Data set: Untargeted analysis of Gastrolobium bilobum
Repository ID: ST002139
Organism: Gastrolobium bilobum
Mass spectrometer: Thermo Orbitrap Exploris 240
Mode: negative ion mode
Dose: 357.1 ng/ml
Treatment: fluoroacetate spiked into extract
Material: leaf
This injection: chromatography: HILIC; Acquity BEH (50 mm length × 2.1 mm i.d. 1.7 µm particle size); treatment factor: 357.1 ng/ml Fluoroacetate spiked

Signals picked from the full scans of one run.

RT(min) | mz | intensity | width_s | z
2.17 | 129.019 | 8.2e4 | 2 | -
2.17 | 185.947 | 6.9e4 | 1 | -
2.17 | 157.931 | 6.7e4 | 1 | -
2.17 | 347.018 | 6.0e4 | 1 | -
2.17 | 324.031 | 5.7e4 | 1 | -
2.17 | 251.989 | 5.2e4 | 1 | -
2.17 | 355.046 | 4.5e4 | 1 | -
2.17 | 236.015 | 3.9e5 | 1 | -
2.17 | 390.870 | 2.8e5 | 1 | 1
2.17 | 245.971 | 1.4e5 | 1 | -
2.17 | 381.946 | 1.1e5 | 1 | -
2.17 | 115.004 | 1.0e5 | 1 | -
2.17 | 369.000 | 7.0e4 | 1 | -
2.17 | 186.934 | 6.7e4 | 1 | -
2.17 | 209.030 | 5.4e4 | 2 | -
2.17 | 192.054 | 5.4e4 | 2 | -
2.17 | 449.933 | 5.0e4 | 1 | -
2.17 | 105.019 | 2.3e5 | 6 | -
2.17 | 343.046 | 1.8e5 | 1 | -
2.17 | 210.070 | 5.9e4 | 1 | -
2.17 | 188.933 | 5.7e4 | 2 | -
2.17 | 203.937 | 5.7e4 | 1 | -
2.18 | 87.009 | 1.6e5 | 14 | -
2.18 | 135.030 | 1.4e5 | 1 | -
2.18 | 285.083 | 9.4e4 | 1 | -
2.18 | 237.062 | 7.1e4 | 2 | -
2.18 | 180.973 | 1.8e5 | 4 | -
2.18 | 144.923 | 4.6e4 | 7 | -
2.18 | 219.015 | 4.5e4 | 6 | -
2.18 | 79.018 | 4.5e4 | 3 | -
2.18 | 290.981 | 7.7e4 | 3 | -
2.18 | 190.843 | 6.5e4 | 13 | -
2.18 | 248.960 | 2.3e5 | 4 | -
2.18 | 116.929 | 8.2e4 | 10 | -
2.18 | 462.878 | 5.5e4 | 2 | -
2.18 | 184.984 | 5.2e4 | 2 | -
2.19 | 326.903 | 1.7e5 | 6 | -
2.19 | 327.031 | 1.9e5 | 4 | -
2.19 | 394.891 | 1.3e5 | 4 | -
2.19 | 384.935 | 5.6e4 | 4 | -
2.19 | 250.018 | 4.4e4 | 4 | -
2.19 | 316.948 | 1.4e5 | 3 | -
2.19 | 461.151 | 7.2e4 | 1 | -
2.19 | 77.004 | 6.4e4 | 4 | -
2.19 | 290.971 | 5.9e4 | 5 | -
2.19 | 278.038 | 4.7e4 | 2 | -
2.20 | 404.105 | 1.2e5 | 2 | -
2.20 | 269.088 | 1.0e5 | 2 | -
2.20 | 332.084 | 7.7e4 | 1 | -
2.20 | 377.086 | 6.5e4 | 2 | -
2.20 | 249.015 | 6.5e4 | 4 | -
2.20 | 247.960 | 5.2e4 | 3 | -
2.20 | 349.867 | 4.7e4 | 1 | -
2.20 | 305.065 | 4.5e4 | 1 | -
2.20 | 238.994 | 4.7e4 | 1 | -
2.20 | 171.006 | 1.1e5 | 2 | -
2.20 | 395.018 | 4.8e4 | 3 | -
2.20 | 68.996 | 1.3e5 | 4 | -
2.20 | 222.984 | 9.7e4 | 5 | -
2.21 | 401.130 | 1.3e5 | 1 | -
2.21 | 469.117 | 6.9e4 | 1 | -
2.21 | 182.975 | 4.5e4 | 1 | -
2.21 | 418.120 | 6.6e4 | 1 | -
2.21 | 142.897 | 5.6e4 | 2 | -
2.21 | 201.002 | 7.6e4 | 5 | -
2.21 | 132.865 | 4.4e4 | 3 | -
2.22 | 98.907 | 8.4e4 | 4 | -
2.22 | 182.978 | 1.2e5 | 9 | -
2.22 | 183.002 | 4.8e4 | 1 | -
2.22 | 330.044 | 1.6e5 | 1 | -
2.22 | 243.018 | 8.1e4 | 1 | -
2.23 | 317.055 | 2.3e5 | 1 | -
2.23 | 180.900 | 7.0e4 | 4 | -
2.23 | 260.916 | 6.1e4 | 2 | -
2.23 | 258.916 | 1.6e5 | 6 | -
2.23 | 406.120 | 9.9e4 | 1 | -
2.23 | 379.101 | 7.4e4 | 1 | -
2.23 | 457.118 | 5.7e4 | 1 | -
2.23 | 197.963 | 2.4e5 | 4 | -
2.23 | 389.130 | 1.4e5 | 1 | -
2.23 | 129.976 | 1.3e5 | 4 | -
2.23 | 328.904 | 8.0e4 | 3 | -
2.23 | 343.125 | 7.7e4 | 1 | -
2.23 | 146.966 | 4.8e5 | 4 | -
2.23 | 182.999 | 1.1e5 | 6 | -
2.23 | 229.009 | 6.4e4 | 3 | -
2.24 | 227.060 | 8.2e4 | 6 | -
2.24 | 228.979 | 4.9e4 | 4 | -
2.24 | 396.891 | 5.3e4 | 1 | -
2.24 | 193.072 | 4.5e4 | 4 | -
2.24 | 306.077 | 1.1e5 | 1 | -
2.24 | 403.047 | 8.1e4 | 1 | -
2.24 | 376.055 | 5.3e4 | 2 | -
2.24 | 82.972 | 4.7e4 | 5 | -
2.25 | 383.120 | 4.9e5 | 2 | 1
2.25 | 335.060 | 3.0e5 | 1 | -
2.25 | 365.049 | 1.6e5 | 1 | -
2.25 | 330.068 | 1.3e5 | 1 | -
2.25 | 366.997 | 8.5e4 | 1 | -
2.25 | 455.018 | 4.4e4 | 1 | -
2.25 | 254.052 | 5.7e5 | 2 | 1
2.25 | 305.049 | 3.5e5 | 2 | 1
2.25 | 248.922 | 2.0e5 | 1 | -
2.25 | 387.031 | 1.2e5 | 1 | -
2.25 | 459.135 | 1.0e5 | 1 | -
2.25 | 355.046 | 1.1e5 | 2 | -
2.25 | 254.015 | 1.0e5 | 2 | -
2.25 | 195.051 | 4.0e5 | 5 | -
2.25 | 252.973 | 5.5e4 | 2 | -
2.26 | 68.996 | 1.5e5 | 1 | -
2.26 | 80.975 | 1.3e5 | 5 | -
2.26 | 182.978 | 1.0e5 | 3 | -
2.26 | 217.992 | 8.1e4 | 2 | -
2.26 | 254.926 | 6.4e4 | 1 | -
2.26 | 232.945 | 1.1e5 | 1 | -
2.26 | 264.882 | 9.3e4 | 1 | -
2.26 | 159.887 | 5.9e4 | 2 | -
2.26 | 144.992 | 5.3e4 | 4 | -
2.27 | 404.875 | 5.6e4 | 1 | -
2.27 | 325.078 | 2.2e5 | 1 | -
2.27 | 336.888 | 1.7e5 | 1 | -
2.27 | 284.916 | 1.2e5 | 1 | -
2.27 | 115.004 | 9.3e4 | 1 | -
2.27 | 111.009 | 4.7e4 | 1 | -
2.27 | 317.010 | 3.5e5 | 1 | -
2.27 | 305.885 | 7.5e4 | 2 | -
2.27 | 175.942 | 7.1e4 | 2 | -
2.27 | 198.918 | 6.8e4 | 1 | -
2.27 | 198.895 | 5.8e4 | 2 | -
2.27 | 314.905 | 5.1e5 | 3 | -
2.27 | 263.017 | 1.2e5 | 2 | -
2.27 | 231.994 | 8.7e4 | 2 | -
2.27 | 630.818 | 7.8e4 | 2 | -
2.27 | 330.880 | 4.5e4 | 1 | -
2.28 | 168.981 | 4.4e5 | 2 | -
2.28 | 196.895 | 3.6e5 | 2 | -
2.28 | 132.030 | 9.0e4 | 2 | -
2.28 | 586.807 | 6.9e4 | 2 | -
2.28 | 335.875 | 3.0e5 | 2 | 1
2.28 | 197.895 | 4.9e4 | 2 | -
2.28 | 488.877 | 3.0e5 | 1 | -
2.28 | 196.951 | 2.6e5 | 1 | -
2.28 | 510.859 | 2.5e5 | 2 | -
2.28 | 294.928 | 1.8e5 | 2 | -
2.28 | 387.846 | 1.5e5 | 2 | -
2.28 | 460.946 | 7.9e4 | 3 | -
2.28 | 668.815 | 7.3e4 | 1 | -
2.28 | 619.827 | 7.1e4 | 1 | -
2.28 | 646.787 | 6.5e4 | 2 | -
2.28 | 142.975 | 4.1e5 | 2 | -
2.28 | 232.764 | 1.8e5 | 3 | -
2.28 | 387.010 | 1.1e5 | 2 | -
2.28 | 586.854 | 8.1e4 | 1 | -
2.28 | 243.864 | 7.8e4 | 2 | -
2.28 | 158.925 | 7.1e4 | 1 | -
2.28 | 98.974 | 6.8e4 | 2 | -
2.28 | 224.803 | 6.5e4 | 6 | -
2.28 | 328.968 | 5.7e4 | 2 | -
2.28 | 334.880 | 4.6e4 | 1 | -
2.29 | 78.959 | 1.2e5 | 2 | -
2.29 | 542.796 | 9.4e4 | 2 | -
2.29 | 289.869 | 1.7e5 | 2 | -
2.29 | 254.913 | 6.0e4 | 2 | -
2.29 | 178.940 | 5.1e4 | 1 | -
2.29 | 260.959 | 4.1e5 | 3 | -
2.29 | 444.820 | 1.9e5 | 3 | -
2.29 | 234.761 | 1.3e5 | 3 | -
2.29 | 532.841 | 1.1e5 | 3 | -
2.29 | 230.766 | 1.1e5 | 2 | -
2.29 | 608.836 | 9.2e4 | 2 | -
2.29 | 564.779 | 8.7e4 | 3 | -
2.29 | 662.755 | 6.7e4 | 2 | -
2.29 | 348.843 | 6.3e4 | 6 | -
2.29 | 684.783 | 4.6e4 | 1 | -
2.29 | 207.015 | 1.0e5 | 2 | -
2.29 | 200.986 | 1.0e5 | 3 | -
2.29 | 68.996 | 8.6e4 | 3 | -
2.29 | 226.801 | 6.0e4 | 4 | -
2.29 | 291.038 | 5.0e4 | 2 | -
2.30 | 216.928 | 2.8e5 | 5 | -
2.30 | 446.820 | 8.0e4 | 3 | -
2.30 | 554.788 | 5.6e4 | 1 | -
2.30 | 570.838 | 5.5e4 | 2 | -
2.30 | 283.903 | 1.1e5 | 2 | -
2.30 | 238.898 | 1.1e5 | 2 | -
2.30 | 68.002 | 1.1e5 | 2 | -
2.30 | 135.030 | 7.8e4 | 4 | -
2.30 | 235.903 | 7.3e4 | 2 | -
2.30 | 111.009 | 5.4e4 | 3 | -
2.30 | 210.962 | 5.8e5 | 3 | -
2.30 | 331.984 | 2.5e5 | 2 | 1
2.30 | 434.864 | 1.3e5 | 2 | -
2.30 | 155.874 | 1.1e5 | 3 | -
2.30 | 79.018 | 4.6e4 | 2 | -
2.30 | 290.037 | 1.6e5 | 3 | -
2.30 | 159.965 | 1.5e5 | 2 | -
2.30 | 294.871 | 1.2e5 | 5 | -
2.30 | 346.843 | 1.2e5 | 4 | -
2.30 | 182.999 | 9.9e4 | 2 | -
2.30 | 267.953 | 8.1e4 | 4 | -
2.30 | 186.934 | 7.0e4 | 6 | -
2.31 | 390.870 | 3.7e5 | 4 | 1
2.31 | 466.801 | 6.3e4 | 2 | -
2.31 | 408.881 | 5.7e4 | 4 | -
2.31 | 468.802 | 5.6e4 | 1 | -
2.31 | 129.019 | 4.6e4 | 3 | -
2.31 | 161.046 | 4.6e4 | 7 | -
2.31 | 325.078 | 2.0e5 | 2 | -
2.31 | 273.942 | 1.7e5 | 2 | -
2.31 | 227.937 | 1.6e5 | 2 | -
2.31 | 196.976 | 1.3e5 | 3 | -
2.31 | 173.009 | 1.2e5 | 3 | -
2.31 | 179.056 | 7.6e4 | 1 | -
2.31 | 296.872 | 6.4e4 | 3 | -
2.31 | 344.979 | 5.9e4 | 4 | -
2.31 | 157.931 | 5.7e4 | 5 | -
2.31 | 233.930 | 3.8e5 | 2 | -
2.31 | 147.030 | 1.5e5 | 3 | -
2.31 | 249.942 | 1.4e5 | 2 | -
2.31 | 115.004 | 9.9e4 | 3 | -
2.31 | 456.846 | 4.8e4 | 1 | -
2.31 | 362.875 | 4.1e5 | 3 | -
2.31 | 91.000 | 3.8e5 | 2 | -
2.31 | 188.941 | 1.7e5 | 2 | -
2.31 | 383.120 | 1.6e5 | 2 | -
2.31 | 185.947 | 9.0e4 | 2 | -
2.31 | 193.060 | 5.1e4 | 3 | -
2.31 | 488.784 | 4.5e4 | 2 | -
2.32 | 375.052 | 3.1e5 | 4 | 1
2.32 | 93.021 | 1.6e5 | 1 | -
2.32 | 284.916 | 1.1e5 | 3 | -
2.32 | 305.885 | 7.4e4 | 3 | -
2.32 | 297.985 | 5.3e4 | 2 | -
2.32 | 149.046 | 4.9e4 | 1 | -
2.32 | 316.853 | 8.7e4 | 3 | -
2.32 | 368.825 | 6.2e4 | 2 | -
2.32 | 96.968 | 5.4e4 | 1 | -
2.32 | 254.052 | 4.2e5 | 2 | 1
2.32 | 363.876 | 1.1e5 | 2 | 1
2.32 | 203.937 | 7.6e4 | 5 | -
2.32 | 143.952 | 7.0e4 | 2 | -
2.32 | 242.900 | 6.1e4 | 4 | -
2.33 | 288.955 | 5.8e4 | 3 | -
2.33 | 305.049 | 1.5e5 | 2 | -
2.33 | 264.882 | 1.0e5 | 3 | -
2.33 | 227.061 | 7.4e4 | 3 | -
2.33 | 355.046 | 6.3e4 | 2 | -
2.33 | 203.020 | 5.7e5 | 2 | 1
2.33 | 164.957 | 2.0e5 | 7 | -
2.33 | 299.919 | 1.4e5 | 3 | -
2.33 | 332.869 | 6.3e4 | 3 | -
2.33 | 189.940 | 5.0e4 | 3 | -
2.33 | 248.922 | 9.4e4 | 2 | -
2.33 | 254.015 | 7.8e4 | 2 | -
2.33 | 384.841 | 4.7e4 | 1 | -
2.33 | 318.854 | 4.7e4 | 4 | -
2.34 | 310.888 | 4.9e4 | 2 | -
2.34 | 232.945 | 6.7e4 | 2 | -
2.34 | 173.104 | 1.9e5 | 1 | -
2.34 | 326.903 | 5.6e4 | 2 | -
2.34 | 226.996 | 4.5e4 | 2 | -
2.35 | 68.996 | 9.3e4 | 3 | -
2.35 | 259.044 | 6.0e4 | 2 | -
2.35 | 91.000 | 3.4e5 | 1 | -
2.35 | 96.020 | 4.5e4 | 2 | -
2.36 | 90.999 | 1.4e5 | 1 | -
2.36 | 406.847 | 5.4e4 | 7 | -
2.36 | 220.962 | 5.3e4 | 5 | -
2.36 | 334.870 | 5.0e4 | 1 | -
2.36 | 198.895 | 1.3e5 | 3 | -
2.36 | 200.890 | 5.9e4 | 2 | -
2.36 | 266.882 | 8.1e4 | 3 | -
2.36 | 187.889 | 4.5e4 | 4 | -
2.36 | 100.904 | 4.8e4 | 2 | -
2.37 | 348.821 | 7.0e4 | 1 | -
2.37 | 262.912 | 5.8e4 | 3 | -
2.37 | 150.916 | 5.5e4 | 2 | -
2.37 | 340.860 | 5.3e5 | 1 | 1
2.37 | 235.926 | 2.0e5 | 2 | -
2.37 | 344.851 | 1.2e5 | 1 | -
2.37 | 490.785 | 1.1e5 | 1 | -
2.37 | 196.922 | 9.2e4 | 1 | -
2.37 | 68.996 | 8.4e4 | 1 | -
2.37 | 357.850 | 7.6e4 | 1 | -
2.37 | 100.905 | 7.2e4 | 1 | -
2.37 | 486.790 | 6.4e4 | 1 | -
2.37 | 285.909 | 6.4e4 | 1 | -
2.37 | 311.169 | 5.1e4 | 5 | -
2.37 | 335.891 | 4.7e4 | 1 | -
2.37 | 408.847 | 1.2e5 | 1 | -
2.37 | 104.929 | 7.6e4 | 2 | -
2.37 | 359.845 | 6.4e4 | 1 | -
2.37 | 132.935 | 5.8e4 | 2 | -
2.37 | 162.894 | 4.5e4 | 4 | -
2.37 | 338.859 | 2.6e5 | 2 | -
2.37 | 148.939 | 2.5e5 | 2 | -
2.37 | 102.934 | 1.9e5 | 2 | -
2.37 | 130.940 | 1.2e5 | 1 | -
2.37 | 150.934 | 1.1e5 | 1 | -
2.37 | 488.789 | 1.0e5 | 1 | -
2.37 | 410.842 | 6.5e4 | 1 | -
2.37 | 492.782 | 4.8e4 | 1 | -
2.38 | 209.919 | 9.4e4 | 2 | -
2.38 | 346.825 | 8.4e4 | 2 | -
2.38 | 199.007 | 5.4e4 | 9 | -
2.38 | 260.916 | 1.6e5 | 3 | -
2.38 | 344.825 | 5.6e4 | 4 | -
2.38 | 388.841 | 5.0e4 | 3 | -
2.39 | 194.947 | 5.2e4 | 4 | -
2.39 | 226.909 | 5.2e4 | 2 | -
2.39 | 182.974 | 4.4e4 | 1 | -
2.40 | 328.904 | 6.1e4 | 2 | -
2.40 | 138.860 | 1.0e5 | 5 | -
2.40 | 144.895 | 4.6e4 | 3 | -
2.40 | 159.887 | 1.4e5 | 6 | -
2.40 | 210.884 | 7.3e4 | 3 | -
2.40 | 216.928 | 4.7e4 | 4 | -
2.40 | 259.022 | 7.5e4 | 1 | -
2.41 | 68.996 | 1.1e5 | 3 | -
2.41 | 155.874 | 8.7e4 | 3 | -
2.41 | 240.871 | 4.7e4 | 9 | -
2.41 | 474.834 | 4.5e4 | 5 | -
2.41 | 161.885 | 8.6e4 | 5 | -
2.41 | 146.939 | 4.2e5 | 6 | -
2.41 | 259.043 | 6.2e4 | 3 | -
2.42 | 136.863 | 5.2e5 | 5 | -
2.42 | 264.882 | 1.0e5 | 5 | -
2.42 | 332.869 | 7.6e4 | 4 | -
2.42 | 232.945 | 5.8e4 | 3 | -
2.42 | 128.960 | 5.2e4 | 7 | -
2.42 | 157.872 | 5.6e4 | 4 | -
2.42 | 234.761 | 8.0e4 | 5 | -
2.42 | 100.905 | 7.2e4 | 1 | -
2.43 | 276.034 | 7.3e4 | 3 | -
2.43 | 165.040 | 5.8e4 | 5 | -
2.43 | 232.764 | 1.4e5 | 4 | -
2.43 | 68.996 | 1.2e5 | 1 | -
2.43 | 195.051 | 1.2e5 | 5 | -
2.43 | 212.882 | 5.4e4 | 5 | -
2.43 | 182.975 | 4.9e4 | 1 | -
2.44 | 164.957 | 1.2e5 | 5 | -
2.44 | 230.766 | 7.2e4 | 4 | -
2.44 | 310.887 | 4.9e4 | 4 | -
2.44 | 196.894 | 1.3e5 | 6 | -
2.44 | 100.905 | 7.5e4 | 1 | -
2.44 | 394.891 | 7.2e4 | 5 | -
2.44 | 248.960 | 4.5e4 | 2 | -
2.45 | 142.897 | 9.2e4 | 3 | -
2.45 | 183.003 | 5.0e4 | 4 | -
2.45 | 108.936 | 5.5e4 | 9 | -
2.45 | 259.022 | 7.5e4 | 1 | -
2.45 | 242.900 | 5.2e4 | 6 | -
2.45 | 144.894 | 5.0e4 | 3 | -
2.45 | 227.059 | 5.3e5 | 1 | -
2.45 | 189.932 | 1.6e5 | 3 | -
2.45 | 145.942 | 6.2e4 | 3 | -
2.46 | 404.846 | 8.4e4 | 3 | -
2.46 | 228.979 | 7.8e4 | 10 | -
2.46 | 342.825 | 5.4e4 | 2 | -
2.46 | 320.887 | 7.6e4 | 3 | -
2.46 | 182.974 | 4.8e4 | 1 | -
2.46 | 197.963 | 1.3e5 | 4 | -
2.46 | 68.996 | 1.2e5 | 7 | -
2.46 | 340.836 | 5.0e4 | 3 | -
2.46 | 146.966 | 3.8e5 | 5 | -
2.46 | 129.976 | 7.5e4 | 5 | -
2.46 | 410.812 | 5.1e4 | 3 | -
2.46 | 79.018 | 5.0e4 | 4 | -
2.46 | 478.799 | 4.5e4 | 2 | -
2.47 | 326.903 | 1.4e5 | 5 | -
2.47 | 204.085 | 7.5e4 | 6 | -
2.47 | 183.003 | 5.2e4 | 4 | -
2.47 | 75.009 | 1.9e5 | 31 | -
2.47 | 472.834 | 7.1e4 | 3 | -
2.47 | 229.009 | 7.0e4 | 1 | -
2.47 | 242.944 | 4.8e4 | 5 | -
2.47 | 258.916 | 2.2e5 | 6 | -
2.47 | 182.974 | 6.3e4 | 2 | -
2.47 | 335.862 | 5.0e4 | 3 | -
2.47 | 349.867 | 4.9e4 | 3 | -
2.47 | 182.997 | 1.5e5 | 9 | -
2.47 | 386.841 | 1.3e5 | 3 | 1
2.48 | 163.025 | 6.1e4 | 5 | -
2.48 | 168.989 | 5.1e4 | 11 | -
2.48 | 197.890 | 3.8e5 | 2 | -
2.48 | 172.868 | 2.4e5 | 1 | -
2.48 | 153.900 | 8.9e4 | 1 | -
2.48 | 450.839 | 7.9e4 | 1 | -
2.48 | 100.905 | 7.6e4 | 3 | -
2.48 | 187.889 | 5.3e4 | 2 | -
2.48 | 214.880 | 5.2e4 | 3 | -
2.48 | 135.042 | 5.2e4 | 1 | -
2.48 | 174.865 | 5.1e4 | 1 | -
2.48 | 227.967 | 4.8e4 | 1 | -
2.48 | 207.919 | 4.1e5 | 1 | -
2.48 | 336.859 | 3.8e5 | 3 | 1
2.48 | 136.910 | 2.0e5 | 1 | -
2.48 | 326.830 | 1.7e5 | 1 | -
2.48 | 224.909 | 9.9e4 | 1 | -
2.48 | 303.912 | 8.9e4 | 1 | -
